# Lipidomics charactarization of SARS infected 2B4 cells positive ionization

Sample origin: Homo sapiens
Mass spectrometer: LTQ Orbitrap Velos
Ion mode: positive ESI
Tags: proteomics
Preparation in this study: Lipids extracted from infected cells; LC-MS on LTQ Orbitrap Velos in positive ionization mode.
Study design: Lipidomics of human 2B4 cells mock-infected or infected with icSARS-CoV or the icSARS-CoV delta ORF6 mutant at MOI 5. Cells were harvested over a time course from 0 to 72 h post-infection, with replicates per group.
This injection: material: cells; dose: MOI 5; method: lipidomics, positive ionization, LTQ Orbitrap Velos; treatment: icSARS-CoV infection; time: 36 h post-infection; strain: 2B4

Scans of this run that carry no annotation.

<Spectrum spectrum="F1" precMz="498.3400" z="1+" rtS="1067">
<peak_mz>104.0574 184.0124 185.0122 186.0175 441.2196 442.2008 478.3865 479.3346 480.3295</peak_mz>
<i>9 36 13 5 12 6 5 92 100</i>
</Spectrum>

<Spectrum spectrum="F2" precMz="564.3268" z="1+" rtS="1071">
<peak_mz>150.9649 209.0531 283.0546 291.2015 335.2249 421.1508 547.2562</peak_mz>
<i>13 8 10 5 5 100 24</i>
</Spectrum>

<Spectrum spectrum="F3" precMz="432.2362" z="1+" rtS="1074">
<peak_mz>320.9053 322.9245 361.2531 376.1751 413.4530 414.2721 415.2026 416.0349 423.7030</peak_mz>
<i>6 6 7 11 5 26 100 16 5</i>
</Spectrum>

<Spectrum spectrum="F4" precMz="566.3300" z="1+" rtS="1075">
<peak_mz>121.0641 147.0796 151.0148 153.0118 165.0900 247.2043 291.2302</peak_mz>
<i>45 8 13 100 19 22 11</i>
</Spectrum>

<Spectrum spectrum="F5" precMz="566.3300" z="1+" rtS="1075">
<peak_mz>152.9774 209.0456 285.0515 291.1662 335.2145 422.2162 423.1526 549.2767</peak_mz>
<i>11 8 10 5 5 7 100 25</i>
</Spectrum>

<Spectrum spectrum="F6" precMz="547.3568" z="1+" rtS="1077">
<peak_mz>339.1840 352.2111 366.2793 378.2189 383.2532 396.2884 399.2477 413.2589 424.3058 427.2733 441.3329 471.3050 484.3298 530.3792</peak_mz>
<i>13 9 11 26 28 42 11 16 19 11 79 100 34 48</i>
</Spectrum>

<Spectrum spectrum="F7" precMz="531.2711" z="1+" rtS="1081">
<peak_mz>119.0728 132.9959 235.1292 243.1032 307.1108 373.1938 387.2228 389.3196 390.3196 397.2001 411.1912 512.3746 513.3817 514.3701</peak_mz>
<i>18 16 35 16 34 16 41 100 78 25 47 12 69 24</i>
</Spectrum>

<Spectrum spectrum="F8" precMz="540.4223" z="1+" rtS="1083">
<peak_mz>162.9862 181.0435 225.0432 270.2437 281.1147 341.2617 342.1981 358.1742 393.1880 484.3326 522.3705 523.3216 531.8297 540.4272</peak_mz>
<i>4 6 30 7 68 5 6 55 7 4 100 65 9 81</i>
</Spectrum>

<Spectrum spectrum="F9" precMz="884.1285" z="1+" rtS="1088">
<peak_mz>339.9521 510.0880 528.0828 867.0500</peak_mz>
<i>13 100 9 11</i>
</Spectrum>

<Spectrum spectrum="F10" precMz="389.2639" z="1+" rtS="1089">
<peak_mz>129.0670 315.2125 315.8455 319.1610 333.1467 343.2097</peak_mz>
<i>30 100 5 9 7 10</i>
</Spectrum>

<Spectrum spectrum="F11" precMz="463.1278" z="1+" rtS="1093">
<peak_mz>196.9685 381.2323 389.1499 393.2073 403.2714 407.1964 417.2727 420.2531 427.1870 431.3124 435.2615 444.4240 445.3269 446.1670</peak_mz>
<i>33 15 69 15 12 88 30 30 31 37 34 15 100 29</i>
</Spectrum>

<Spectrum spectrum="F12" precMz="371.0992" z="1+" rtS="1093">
<peak_mz>91.0570 266.9975 268.9773 281.0499 285.0082 287.1628 299.0602 315.1575 355.0680</peak_mz>
<i>14 5 8 4 88 39 8 100 9</i>
</Spectrum>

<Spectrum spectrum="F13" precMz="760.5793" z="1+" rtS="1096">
<peak_mz>184.0004 547.3413 575.5355 743.5778</peak_mz>
<i>100 100 6 28</i>
</Spectrum>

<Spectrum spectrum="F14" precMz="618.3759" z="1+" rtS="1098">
<peak_mz>235.1424 291.2106 364.0655 419.4038 461.2167 475.3089 530.3789 531.3076 573.4309 574.4200 582.4300 583.3656 600.2749 601.4171</peak_mz>
<i>5 7 5 5 5 6 6 53 7 5 5 8 43 100</i>
</Spectrum>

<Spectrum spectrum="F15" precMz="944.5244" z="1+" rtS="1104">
<peak_mz>493.4192 549.4091 618.6628 683.4999 684.5682 703.3950 793.4515 808.6336 833.5419 857.7073 888.6147 909.5703 926.5439 927.4146</peak_mz>
<i>16 33 14 13 17 27 24 28 23 16 19 23 100 63</i>
</Spectrum>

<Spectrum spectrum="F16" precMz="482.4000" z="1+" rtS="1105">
<peak_mz>133.0854 177.1114 195.1220 239.1479 283.1742 341.2939</peak_mz>
<i>100 25 8 8 31 13</i>
</Spectrum>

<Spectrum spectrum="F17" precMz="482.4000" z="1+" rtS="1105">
<peak_mz>283.1436 341.2676 464.3931 465.3502</peak_mz>
<i>59 13 7 100</i>
</Spectrum>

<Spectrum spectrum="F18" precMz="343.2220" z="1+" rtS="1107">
<peak_mz>231.2063 233.1042 240.2294 269.1616 286.3201 287.1482 297.1202 299.2075 301.1778 307.2118 311.2387 315.2195 325.2088 326.7823</peak_mz>
<i>7 9 9 7 9 41 12 7 8 22 8 67 100 19</i>
</Spectrum>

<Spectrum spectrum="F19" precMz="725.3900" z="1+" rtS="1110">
<peak_mz>333.3402 339.9989 351.3165 361.3014 362.2898 364.2367 365.2375 627.5307 666.5381 679.5529 682.6277 707.4733 708.3815 716.5259</peak_mz>
<i>28 20 100 10 10 40 38 22 21 6 7 44 85 8</i>
</Spectrum>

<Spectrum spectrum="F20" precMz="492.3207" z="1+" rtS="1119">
<peak_mz>403.1490 419.2086 435.2144 436.2096 456.3364 457.3270 474.3382 475.3061 476.0533</peak_mz>
<i>6 12 6 31 4 5 20 100 7</i>
</Spectrum>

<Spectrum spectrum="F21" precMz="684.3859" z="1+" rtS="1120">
<peak_mz>184.0400 419.2362 429.0923 573.3613 666.6238 667.4128</peak_mz>
<i>7 9 21 23 16 100</i>
</Spectrum>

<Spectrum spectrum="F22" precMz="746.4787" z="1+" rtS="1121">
<peak_mz>184.0295 547.4365 561.3270 599.3558 605.5767 617.3611 655.4141 673.3392 703.5823 711.4988 728.3268 728.9599 729.6436 746.4844</peak_mz>
<i>58 6 10 58 88 100 61 39 5 73 9 7 25 7</i>
</Spectrum>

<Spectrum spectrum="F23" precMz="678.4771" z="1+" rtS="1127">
<peak_mz>618.4321 661.4584</peak_mz>
<i>13 100</i>
</Spectrum>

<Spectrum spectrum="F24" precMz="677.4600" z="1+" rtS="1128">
<peak_mz>99.9717 133.0856 149.1240 155.1954 184.0725 241.9797 247.2050 291.2305 303.7805 335.0602 389.8053 537.2086 577.5336 646.9105</peak_mz>
<i>15 50 13 13 100 14 19 46 13 14 14 13 13 13</i>
</Spectrum>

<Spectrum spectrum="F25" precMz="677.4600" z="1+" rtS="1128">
<peak_mz>184.0120 617.3951 659.4398 660.4561 661.2748</peak_mz>
<i>4 67 8 100 6</i>
</Spectrum>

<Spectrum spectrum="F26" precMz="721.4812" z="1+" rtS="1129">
<peak_mz>184.0334 661.5034 689.4811 703.6180 704.5024</peak_mz>
<i>8 95 5 10 100</i>
</Spectrum>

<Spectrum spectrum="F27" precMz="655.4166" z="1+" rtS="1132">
<peak_mz>184.0004 259.1064 298.2525 519.1857 543.3115 581.3596 599.3538 625.4431 636.7681 637.4186 638.1500</peak_mz>
<i>14 21 9 5 4 12 43 4 5 100 28</i>
</Spectrum>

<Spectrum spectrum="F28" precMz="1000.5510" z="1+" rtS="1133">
<peak_mz>265.1895 327.2178 457.3150 475.3451 549.3212 569.3143 741.3809 759.4373 793.5398 833.4988 965.5267 982.5671</peak_mz>
<i>6 4 7 17 100 9 59 69 19 40 29 7</i>
</Spectrum>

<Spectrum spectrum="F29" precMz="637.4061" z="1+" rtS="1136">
<peak_mz>203.0287 259.1123 581.3361 637.3990</peak_mz>
<i>9 100 18 39</i>
</Spectrum>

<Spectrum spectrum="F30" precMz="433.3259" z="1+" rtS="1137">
<peak_mz>333.2079 363.1985 403.2661 415.2795</peak_mz>
<i>100 64 26 35</i>
</Spectrum>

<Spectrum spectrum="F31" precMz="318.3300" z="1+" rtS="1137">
<peak_mz>106.0858 107.0891 108.0900 299.3128 318.3260</peak_mz>
<i>51 17 4 3 100</i>
</Spectrum>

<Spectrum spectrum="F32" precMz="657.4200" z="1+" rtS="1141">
<peak_mz>260.1411 299.2740 341.3052 583.3981 597.5164 599.0585 601.3093 611.4680 621.3844 622.4050 627.4631 639.2869 640.2004</peak_mz>
<i>4 7 6 4 9 6 15 7 6 6 15 100 47</i>
</Spectrum>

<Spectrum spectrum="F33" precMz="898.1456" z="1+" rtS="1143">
<peak_mz>339.9682 524.1135 542.1243 881.0814</peak_mz>
<i>11 100 11 10</i>
</Spectrum>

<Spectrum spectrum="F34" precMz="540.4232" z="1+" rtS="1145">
<peak_mz>195.0645 225.0403 281.1161 342.1750 358.1854 522.3380 523.3408</peak_mz>
<i>33 5 75 4 100 30 15</i>
</Spectrum>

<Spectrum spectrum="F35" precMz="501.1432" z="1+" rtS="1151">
<peak_mz>304.2053 349.2164 431.3318 445.2126 465.2689 482.3180 483.3849 484.1832</peak_mz>
<i>8 9 100 10 6 6 22 72</i>
</Spectrum>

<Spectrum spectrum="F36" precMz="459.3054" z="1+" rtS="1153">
<peak_mz>264.1557 290.1823 311.1636 325.1867 339.2129 353.2314 366.2613 367.2512 383.2549 396.2355 403.1842 413.2092 441.3171 442.3246</peak_mz>
<i>7 25 31 31 26 10 33 5 100 66 69 10 23 67</i>
</Spectrum>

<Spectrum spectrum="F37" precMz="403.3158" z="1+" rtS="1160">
<peak_mz>251.1290 303.1963 315.2098 321.2077 329.1865 333.2183 343.1999 347.1692 385.2482</peak_mz>
<i>24 9 52 4 5 100 8 13 29</i>
</Spectrum>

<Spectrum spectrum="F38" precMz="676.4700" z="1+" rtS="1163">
<peak_mz>119.0849 120.0894 133.0640 147.1035 184.0725 278.1879 323.1843 333.2191 366.0586 414.8663 556.6983 582.2300 614.0831 642.3977</peak_mz>
<i>36 8 7 6 100 6 12 7 6 6 6 7 6 7</i>
</Spectrum>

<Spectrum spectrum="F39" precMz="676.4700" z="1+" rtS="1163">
<peak_mz>184.0422 529.3300 545.3355 546.3281 547.3334 564.3080 585.3956 602.4937 603.3810 604.0113 641.4725 658.2149 659.4160</peak_mz>
<i>11 6 7 36 61 7 12 43 100 6 31 8 95</i>
</Spectrum>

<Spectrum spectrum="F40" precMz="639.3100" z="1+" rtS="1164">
<peak_mz>527.3105 581.4185 582.3453 583.2393</peak_mz>
<i>4 13 100 65</i>
</Spectrum>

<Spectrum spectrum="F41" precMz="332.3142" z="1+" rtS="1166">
<peak_mz>74.0607 118.0353 122.0347 270.2737 271.2532 284.2727 313.2183 314.2632 315.2038</peak_mz>
<i>5 4 96 6 4 100 7 72 5</i>
</Spectrum>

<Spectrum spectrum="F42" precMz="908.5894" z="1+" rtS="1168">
<peak_mz>565.4789 570.3328 632.2823 648.5444 723.7393 778.5290 802.1343 814.3632 873.5165 878.3829 879.2529 880.2921 890.6035 891.5218</peak_mz>
<i>24 32 31 97 35 43 28 56 24 30 35 34 100 48</i>
</Spectrum>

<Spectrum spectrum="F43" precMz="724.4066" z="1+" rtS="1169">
<peak_mz>361.2628 364.2435 600.5076 637.3628 664.6343 668.4556 675.5598 689.4858 690.5604 692.5146 694.4846 706.4887 707.5258</peak_mz>
<i>31 100 5 10 7 7 5 5 7 4 5 43 39</i>
</Spectrum>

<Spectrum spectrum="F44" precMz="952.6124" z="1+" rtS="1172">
<peak_mz>634.2823 641.4696 692.5551 759.2837 810.4226 832.3209 870.7203 892.6439 896.1900 906.4019 917.5549 925.5319 934.6082 935.7809</peak_mz>
<i>10 9 17 12 12 20 9 10 31 15 22 16 100 13</i>
</Spectrum>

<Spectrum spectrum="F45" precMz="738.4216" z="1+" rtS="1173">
<peak_mz>324.3236 378.3273 597.5190 604.5254 637.2912 640.5879 664.3252 665.3100 668.2656 679.5099 694.4452 703.5090 720.3620 721.4277</peak_mz>
<i>16 25 26 50 100 15 12 16 11 10 13 24 95 43</i>
</Spectrum>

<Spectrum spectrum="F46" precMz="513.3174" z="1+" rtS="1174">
<peak_mz>135.0422 191.0523 209.0551 265.1435 341.1385 415.1905 421.2353 457.2430 467.2475 469.1888 477.3412 494.4577 495.3519 496.3944</peak_mz>
<i>12 24 100 45 51 12 13 63 12 24 13 24 75 40</i>
</Spectrum>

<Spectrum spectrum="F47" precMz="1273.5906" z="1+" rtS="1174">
<peak_mz>525.2700 581.2617 637.3073</peak_mz>
<i>14 40 100</i>
</Spectrum>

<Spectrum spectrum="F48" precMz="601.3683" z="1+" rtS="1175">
<peak_mz>263.2351 265.2169 319.3046 341.2985 351.1826 395.2436 529.3607 545.2953 565.4089 571.3452 583.3364 584.4203 592.3618 593.2633</peak_mz>
<i>7 7 7 7 18 6 13 17 8 100 36 32 6 7</i>
</Spectrum>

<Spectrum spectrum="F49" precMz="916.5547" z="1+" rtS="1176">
<peak_mz>581.4210 617.5661 637.3136 656.3348 827.4880 860.3881 880.6132 881.5555 898.4416 899.4996</peak_mz>
<i>6 8 100 7 6 5 5 14 8 16</i>
</Spectrum>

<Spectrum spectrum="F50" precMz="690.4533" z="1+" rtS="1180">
<peak_mz>184.0409 505.2256 543.2896 561.2514 569.2444 599.4584 617.3057 655.4482 672.4839 673.4109 681.4724 682.1360</peak_mz>
<i>6 10 9 97 4 18 100 8 15 22 23 9</i>
</Spectrum>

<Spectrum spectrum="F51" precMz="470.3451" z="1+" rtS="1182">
<peak_mz>270.2436 288.2708 316.2818 413.0609 414.0881 452.3405 453.3445</peak_mz>
<i>46 8 4 5 24 100 7</i>
</Spectrum>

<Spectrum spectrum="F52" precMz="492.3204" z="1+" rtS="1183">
<peak_mz>158.9776 267.0410 270.2765 324.2141 339.2036 340.2064 353.1001 380.1645 385.3014 386.3068 422.2845 433.2695 436.2331 456.3826</peak_mz>
<i>27 30 55 71 78 55 24 43 33 100 48 81 53 62</i>
</Spectrum>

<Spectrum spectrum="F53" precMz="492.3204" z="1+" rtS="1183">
<peak_mz>421.2976 422.2701 433.2935 435.2056 436.2335 455.3723 456.3784 474.3202 475.3054</peak_mz>
<i>7 5 4 5 29 5 8 19 100</i>
</Spectrum>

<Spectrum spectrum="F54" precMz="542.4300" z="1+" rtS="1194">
<peak_mz>195.0812 196.0693 197.0639 281.1192 282.1321 283.1233 358.2108 359.2020 360.1938 493.4384 523.4085 524.3926 525.3814</peak_mz>
<i>37 27 4 60 70 18 59 100 32 4 6 7 10</i>
</Spectrum>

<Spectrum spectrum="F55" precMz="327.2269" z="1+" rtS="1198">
<peak_mz>133.0124 135.0266 174.9529 177.0545 221.1130 250.9558 253.1492 271.0815 281.1293 283.2351 285.1642 291.2108 299.1910 309.1540</peak_mz>
<i>13 9 7 12 9 31 7 54 21 8 13 10 21 100</i>
</Spectrum>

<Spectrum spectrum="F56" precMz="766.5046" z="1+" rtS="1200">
<peak_mz>177.0167 184.0440 221.0502 291.1840 309.1232 335.2550 625.5483 706.4678 707.4264 731.4319 748.4478 749.5077</peak_mz>
<i>100 5 5 11 5 5 32 28 5 5 10 87</i>
</Spectrum>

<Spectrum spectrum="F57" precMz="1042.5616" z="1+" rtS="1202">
<peak_mz>289.0982 493.2571 573.4110 777.4188 857.4844 909.4721 927.5226 1025.5587</peak_mz>
<i>14 54 14 100 29 5 7 10</i>
</Spectrum>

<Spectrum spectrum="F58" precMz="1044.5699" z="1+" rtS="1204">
<peak_mz>289.2308 290.1591 493.2421 494.3165 495.3146 777.5790 778.4675 779.5028 858.5927 859.5548 911.5924 1009.7545 1026.6843 1027.7361</peak_mz>
<i>14 10 22 27 20 10 51 100 12 27 7 10 7 17</i>
</Spectrum>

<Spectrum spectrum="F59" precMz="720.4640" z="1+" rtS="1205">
<peak_mz>183.9985 535.5334 543.3481 579.5582 599.3929 637.4077 655.4918 684.5062 685.3935 702.4209 703.4376</peak_mz>
<i>100 9 5 11 6 29 30 18 5 29 14</i>
</Spectrum>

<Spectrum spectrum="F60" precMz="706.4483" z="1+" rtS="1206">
<peak_mz>184.0102 184.9890 521.3078 559.3690 565.5242 577.2647 615.3771 633.4154 646.5342 671.4735 688.4185 689.4211</peak_mz>
<i>95 5 25 14 4 100 6 11 5 12 36 29</i>
</Spectrum>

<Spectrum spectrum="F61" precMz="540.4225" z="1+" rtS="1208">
<peak_mz>149.0619 195.0770 281.1191 282.0804 358.1884 492.4089 522.4236 523.4067 540.4296</peak_mz>
<i>5 47 96 5 36 6 6 11 100</i>
</Spectrum>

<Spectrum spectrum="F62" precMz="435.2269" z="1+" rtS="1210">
<peak_mz>305.0692 323.0650 361.1376 379.1284 379.7583 417.2254</peak_mz>
<i>4 18 26 100 4 14</i>
</Spectrum>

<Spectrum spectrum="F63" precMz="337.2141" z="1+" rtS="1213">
<peak_mz>281.1316 281.7402 301.2689 302.2829 319.2626 320.2837</peak_mz>
<i>100 5 8 5 27 12</i>
</Spectrum>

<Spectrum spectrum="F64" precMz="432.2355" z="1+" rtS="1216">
<peak_mz>98.9837 179.0665 221.1499 233.1496 249.1445 250.1478 270.2776 271.2808 303.2277 331.2217 333.2383 349.2322 350.2366 403.3145</peak_mz>
<i>33 14 20 14 100 14 40 16 18 26 15 49 17 18</i>
</Spectrum>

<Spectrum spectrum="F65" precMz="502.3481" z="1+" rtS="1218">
<peak_mz>304.2524 305.2547 361.2387 431.3383 484.3606 485.3590</peak_mz>
<i>4 7 29 6 9 100</i>
</Spectrum>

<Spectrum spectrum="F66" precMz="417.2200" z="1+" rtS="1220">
<peak_mz>119.0624 120.0281 129.0113 157.0607 164.9859 288.3076 297.0915 315.1888 329.1988 335.2681 347.2097 361.1427 389.2136 399.2401</peak_mz>
<i>21 13 20 9 6 8 12 14 11 10 8 100 62 48</i>
</Spectrum>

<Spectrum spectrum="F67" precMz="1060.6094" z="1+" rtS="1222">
<peak_mz>265.2092 535.3167 549.3512 777.5869 819.4668 833.5031 1042.6819 1043.6357</peak_mz>
<i>7 23 23 4 100 80 7 16</i>
</Spectrum>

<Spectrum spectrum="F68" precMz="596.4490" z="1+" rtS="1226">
<peak_mz>237.0671 281.1075 337.1715 414.2177 578.3314 579.2521</peak_mz>
<i>6 21 100 30 10 4</i>
</Spectrum>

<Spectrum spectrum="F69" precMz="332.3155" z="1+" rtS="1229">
<peak_mz>74.0679 91.1241 122.0461 236.2323 240.2242 261.1769 270.2303 271.2229 284.2558 296.2853 313.3779 314.2751 315.2193 332.3196</peak_mz>
<i>2 1 32 2 11 2 3 2 28 2 4 25 3 100</i>
</Spectrum>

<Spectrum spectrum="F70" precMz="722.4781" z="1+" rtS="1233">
<peak_mz>177.0208 291.2767 335.2172 364.2311 662.4598 704.4051 705.4778</peak_mz>
<i>83 6 7 5 21 8 100</i>
</Spectrum>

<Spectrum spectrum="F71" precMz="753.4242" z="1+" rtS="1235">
<peak_mz>340.0090 361.3222 362.3060 365.2975 379.3727 390.3317 392.2490 393.2731 612.6097 655.6329 717.4677 734.8692 735.5931 736.4221</peak_mz>
<i>20 42 8 4 100 6 38 31 7 12 5 5 50 47</i>
</Spectrum>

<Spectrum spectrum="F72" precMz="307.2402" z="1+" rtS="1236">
<peak_mz>145.0558 195.1098 201.1409 251.0883 289.2101</peak_mz>
<i>16 15 51 100 7</i>
</Spectrum>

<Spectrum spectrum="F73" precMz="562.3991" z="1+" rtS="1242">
<peak_mz>303.1920 352.3944 353.3009 364.2966 380.1763 390.2561 421.2963 426.3611 461.3336 475.1797 506.2613 527.3526 544.4182 545.3789</peak_mz>
<i>37 18 38 14 51 48 14 12 13 16 17 14 100 82</i>
</Spectrum>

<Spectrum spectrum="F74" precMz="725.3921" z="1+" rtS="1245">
<peak_mz>333.3864 339.9812 351.3199 361.3100 362.3085 364.2322 365.1982 627.6159 666.5358 679.4710 689.4037 690.3680 707.4944 708.4030</peak_mz>
<i>21 18 98 10 13 38 33 51 31 13 11 11 54 100</i>
</Spectrum>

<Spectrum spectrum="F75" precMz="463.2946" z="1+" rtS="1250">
<peak_mz>351.1472 389.2242 407.2128 407.8250 445.2650</peak_mz>
<i>5 66 100 5 56</i>
</Spectrum>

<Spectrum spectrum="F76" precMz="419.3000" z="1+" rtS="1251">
<peak_mz>147.0214 148.0262 203.1009 204.1255 259.1644 260.1625 346.1874 356.2878 363.1523 363.8010 401.2260</peak_mz>
<i>10 6 73 80 26 53 4 6 100 5 7</i>
</Spectrum>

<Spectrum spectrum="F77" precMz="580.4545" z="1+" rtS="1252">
<peak_mz>183.9934 265.1039 321.1493 398.2050 525.1688 537.2964 562.3646 563.3204 571.5615</peak_mz>
<i>8 5 100 32 46 8 13 4 15</i>
</Spectrum>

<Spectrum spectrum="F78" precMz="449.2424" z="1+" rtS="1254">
<peak_mz>393.1568 394.1830 403.1832 413.2806 430.7182 431.3470 432.2175</peak_mz>
<i>100 8 13 16 5 20 8</i>
</Spectrum>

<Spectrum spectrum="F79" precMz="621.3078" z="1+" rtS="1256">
<peak_mz>565.2513 566.2476 621.3093</peak_mz>
<i>71 14 100</i>
</Spectrum>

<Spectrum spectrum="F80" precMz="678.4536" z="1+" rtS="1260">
<peak_mz>177.0305 184.0311 291.2032 618.4352 660.4272 661.4801</peak_mz>
<i>100 12 5 6 6 53</i>
</Spectrum>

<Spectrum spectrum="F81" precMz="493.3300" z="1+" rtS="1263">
<peak_mz>135.0081 209.0653 269.0472 307.1187 325.1317 363.1942 381.1613 419.2580 436.2340 437.2653 449.3560 457.3007 475.3320 476.3002</peak_mz>
<i>4 5 26 17 100 34 44 41 5 53 4 10 26 40</i>
</Spectrum>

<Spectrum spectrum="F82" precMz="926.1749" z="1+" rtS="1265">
<peak_mz>339.9662 552.1408 570.1364 665.5192 909.0898</peak_mz>
<i>8 100 11 4 12</i>
</Spectrum>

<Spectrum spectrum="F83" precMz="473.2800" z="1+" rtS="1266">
<peak_mz>311.0802 323.0988 389.2091 399.1793 417.1976 455.2660</peak_mz>
<i>24 5 100 7 22 21</i>
</Spectrum>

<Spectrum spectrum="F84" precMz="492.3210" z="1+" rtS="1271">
<peak_mz>418.2138 435.2379 436.2145 448.3213 474.3447 475.2749 475.8774 483.4861 484.3503</peak_mz>
<i>4 8 44 5 22 79 5 100 4</i>
</Spectrum>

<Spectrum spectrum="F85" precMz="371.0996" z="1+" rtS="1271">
<peak_mz>91.0570 149.0440 266.9970 268.9774 281.0494 285.0082 299.0600 313.1788 315.1576 355.0687</peak_mz>
<i>15 4 5 7 5 100 8 6 6 9</i>
</Spectrum>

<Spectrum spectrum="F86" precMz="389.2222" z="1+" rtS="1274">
<peak_mz>129.0057 270.2389 298.3427 314.2634 315.1739 329.3199 332.2672 333.1570 343.2780 353.3208 361.0640 370.2634 371.2194 372.1407</peak_mz>
<i>21 10 14 9 45 7 47 100 8 9 8 18 74 13</i>
</Spectrum>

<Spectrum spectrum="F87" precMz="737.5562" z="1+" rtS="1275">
<peak_mz>177.1224 184.0602 263.2990 291.2488 552.5489 591.5768 639.5287 681.4461 691.5047 702.5466 707.5733 719.5448 720.4686 721.4836</peak_mz>
<i>19 13 35 11 26 11 52 14 15 21 14 100 77 19</i>
</Spectrum>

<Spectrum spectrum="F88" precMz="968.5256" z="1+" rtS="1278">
<peak_mz>289.2347 419.1998 493.3671 546.4731 573.3851 703.4547 705.5318 817.4237 835.5847 857.4606 940.5732 950.6221 951.5753</peak_mz>
<i>4 6 10 7 22 100 4 16 5 52 5 14 48</i>
</Spectrum>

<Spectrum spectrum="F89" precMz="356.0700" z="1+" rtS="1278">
<peak_mz>91.0571 266.9977 267.9983 268.9772 269.9773 285.0083 286.0084 356.0689</peak_mz>
<i>25 5 5 8 7 97 100 43</i>
</Spectrum>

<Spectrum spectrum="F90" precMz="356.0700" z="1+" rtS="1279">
<peak_mz>180.0508 192.0691 227.1053 266.9638 267.9573 283.1113 285.9776 299.1477 300.1366 320.2736 328.2861 337.3015 338.2850 339.1897</peak_mz>
<i>58 30 8 71 72 15 9 15 100 23 10 42 88 33</i>
</Spectrum>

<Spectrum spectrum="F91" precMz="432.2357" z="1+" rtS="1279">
<peak_mz>98.9837 171.1367 172.1410 270.2766 279.1550 298.3107 331.2224 332.2253 349.2329 361.2682 376.2086 403.3156 404.3207 414.3308</peak_mz>
<i>100 43 24 33 51 17 46 18 17 22 64 50 18 20</i>
</Spectrum>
